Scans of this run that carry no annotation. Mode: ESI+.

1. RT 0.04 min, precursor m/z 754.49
#ProductMz	RelativeIntensity
549.47	38
571.32	351
693.39	13
694.54	147
695.35	999

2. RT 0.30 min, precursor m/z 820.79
#ProductMz	RelativeIntensity
636.25	17
637.25	89
638.33	34
759.41	19
760.52	191
761.35	999
762.31	326

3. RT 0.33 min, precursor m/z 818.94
#ProductMz	RelativeIntensity
461.36	52
513.30	76
634.53	226
635.27	113
665.32	71
757.40	114
758.60	999
759.38	997
775.47	79
785.50	138
786.49	92
787.52	351
788.63	166
802.46	72

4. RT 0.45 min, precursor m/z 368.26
#ProductMz	RelativeIntensity
208.97	196
225.39	308
293.47	262
308.27	293
309.34	289
311.30	199
321.18	207
322.28	399
323.19	480
324.52	431
325.23	155
349.20	999
350.23	371
351.16	194

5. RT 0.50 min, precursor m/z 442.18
#ProductMz	RelativeIntensity
245.11	103
315.11	999
316.23	227
363.23	155
367.17	231
381.13	363
383.04	96
395.30	108
397.35	93
399.09	551
413.22	110
423.17	585
424.23	249
440.33	124

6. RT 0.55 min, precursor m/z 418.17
#ProductMz	RelativeIntensity
249.13	241
265.29	204
304.14	282
304.94	250
339.33	601
357.30	762
358.08	380
359.30	198
371.43	400
373.21	613
381.25	210
386.40	519
399.24	999
400.28	630

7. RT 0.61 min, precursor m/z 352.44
#ProductMz	RelativeIntensity
194.19	502
234.61	256
237.10	172
249.32	526
275.08	269
291.19	323
292.22	999
293.15	549
294.13	169
308.42	145
317.48	337
333.21	587
334.22	185
335.32	956

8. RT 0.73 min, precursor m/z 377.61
#ProductMz	RelativeIntensity
264.86	208
289.14	296
316.32	191
317.22	311
318.53	157
319.27	205
320.32	158
331.25	291
332.34	188
333.25	173
346.27	213
358.16	604
359.25	999
360.27	424

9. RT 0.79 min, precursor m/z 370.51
#ProductMz	RelativeIntensity
191.28	332
209.14	499
269.13	159
281.30	152
309.27	429
310.25	303
311.27	999
323.33	159
324.34	217
325.19	222
337.23	143
351.22	760
352.25	497
353.27	260

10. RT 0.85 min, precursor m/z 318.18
#ProductMz	RelativeIntensity
97.40	112
206.10	126
218.95	253
232.35	115
257.32	58
261.01	96
273.24	57
274.11	529
275.23	95
299.16	999
300.35	148
302.39	72
303.16	84
318.14	84

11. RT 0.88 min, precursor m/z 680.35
#ProductMz	RelativeIntensity
323.23	225
365.25	228
367.36	999
423.23	241
492.25	237
508.42	254
555.42	234
601.53	292
616.59	245
619.51	478
620.45	534
621.45	688
660.56	255
662.40	290

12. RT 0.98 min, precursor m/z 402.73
#ProductMz	RelativeIntensity
239.13	133
240.16	185
283.14	259
312.30	265
341.29	252
342.36	999
343.33	325
356.28	142
358.99	305
360.24	167
365.14	113
383.22	226
384.40	291
385.28	307

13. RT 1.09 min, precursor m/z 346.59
#ProductMz	RelativeIntensity
108.17	776
149.17	481
205.62	529
239.16	617
245.25	459
247.31	485
254.41	699
270.38	298
272.23	282
286.19	677
287.35	424
327.15	360
328.21	999
329.27	934

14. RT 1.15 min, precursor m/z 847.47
#ProductMz	RelativeIntensity
662.60	31
663.35	66
664.25	24
786.31	308
787.32	999
788.35	204
789.34	70

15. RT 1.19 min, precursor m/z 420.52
#ProductMz	RelativeIntensity
201.08	356
262.35	247
274.81	321
280.13	316
321.23	999
359.23	313
361.28	779
363.24	329
373.28	306
374.30	306
377.20	251
401.39	425
402.15	411
403.25	680

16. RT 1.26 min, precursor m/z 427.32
#ProductMz	RelativeIntensity
149.24	244
157.08	317
239.09	292
241.15	285
247.24	714
255.14	372
265.20	999
266.19	316
269.14	510
283.10	608
297.18	514
311.17	376
366.69	287
367.29	628

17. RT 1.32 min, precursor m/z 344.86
#ProductMz	RelativeIntensity
183.18	392
187.84	148
202.14	147
216.74	248
229.01	186
255.09	205
284.56	403
285.37	875
286.28	213
298.29	160
299.09	158
300.20	251
326.16	999
327.28	651

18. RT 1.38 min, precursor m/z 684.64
#ProductMz	RelativeIntensity
343.29	103
353.36	58
371.20	65
381.15	100
399.24	87
405.19	80
407.32	52
495.42	56
501.38	81
559.54	76
623.32	849
624.35	353
625.33	999
665.29	98

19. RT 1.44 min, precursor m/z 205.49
#ProductMz	RelativeIntensity
60.28	108
61.31	29
83.28	25
85.19	999
86.21	272
87.23	23
145.00	786
146.10	311
147.18	39
149.05	27
165.01	13
187.16	11
188.18	25

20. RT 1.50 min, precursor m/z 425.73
#ProductMz	RelativeIntensity
149.29	144
237.00	999
238.07	282
245.26	205
247.34	327
255.26	196
265.14	701
266.05	474
267.15	182
269.25	234
283.27	315
297.30	154
311.13	207
367.26	276

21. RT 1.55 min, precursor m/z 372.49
#ProductMz	RelativeIntensity
210.53	86
211.20	187
217.00	46
273.00	53
283.34	458
284.48	70
312.20	84
313.22	999
314.27	222
329.34	76
353.14	217
354.26	94
355.15	180
356.21	112

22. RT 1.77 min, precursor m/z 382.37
#ProductMz	RelativeIntensity
210.05	999
211.13	119
305.93	212
321.09	316
322.30	407
323.31	215
327.27	114
335.23	156
337.16	138
349.29	141
352.24	126
363.16	378
364.21	483
365.30	142

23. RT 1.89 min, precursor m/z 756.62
#ProductMz	RelativeIntensity
550.56	32
571.41	54
572.38	237
573.41	91
695.53	191
696.35	999
697.33	371
698.41	22

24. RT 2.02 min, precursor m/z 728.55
#ProductMz	RelativeIntensity
373.31	18
415.13	43
457.48	18
522.39	18
523.46	50
543.82	39
544.45	157
545.39	200
546.41	20
629.44	18
668.21	971
669.32	999
670.36	124
709.29	30

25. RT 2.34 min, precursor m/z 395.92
#ProductMz	RelativeIntensity
208.38	195
217.23	319
224.37	276
235.19	279
257.30	190
263.13	200
334.19	174
335.39	794
337.39	229
349.29	173
350.37	239
377.20	999
378.32	260
379.42	267

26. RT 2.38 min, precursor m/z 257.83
#ProductMz	RelativeIntensity
128.26	284
167.04	290
173.00	276
177.22	215
183.10	283
187.16	403
197.08	520
201.32	388
213.16	206
214.03	210
220.98	454
239.09	999
240.28	747
243.36	523

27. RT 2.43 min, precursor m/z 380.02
#ProductMz	RelativeIntensity
278.24	143
287.32	405
301.27	296
304.19	153
319.16	531
320.38	213
321.34	342
334.28	174
335.27	144
347.26	358
349.43	142
361.29	999
362.27	172
363.30	149

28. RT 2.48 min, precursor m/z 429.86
#ProductMz	RelativeIntensity
165.17	452
205.24	173
266.58	267
267.26	290
298.23	113
311.43	114
317.17	542
368.63	182
369.26	999
370.22	197
383.29	310
384.14	160
386.72	129
411.26	253

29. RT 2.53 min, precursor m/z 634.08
#ProductMz	RelativeIntensity
279.96	143
321.20	307
376.19	123
377.24	127
449.27	98
572.43	78
573.27	999
574.24	407
575.19	401
586.31	130
587.38	115
588.17	190
614.45	168
615.37	134

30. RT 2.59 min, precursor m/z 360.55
#ProductMz	RelativeIntensity
134.08	356
175.55	376
200.14	618
231.21	353
248.04	380
271.26	999
300.27	316
301.06	286
313.44	417
321.64	279
341.30	340
342.29	388
343.19	382
360.26	277

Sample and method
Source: Mus musculus
Acquired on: LTQ FT
Preparation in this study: Tissue sections analysed by nanospray desorption electrospray ionization (nanoDESI) on LTQ FT with data-dependent acquisition; various spray solvents (methanol, acetonitrile, acetone, ethyl acetate) and m/z ranges.
Time: embryonic day 12.5
Material: spinal cord tissue section
Extract: acetonitrile
Project: mouse embryo tissue section nanoDESI data dependent collection
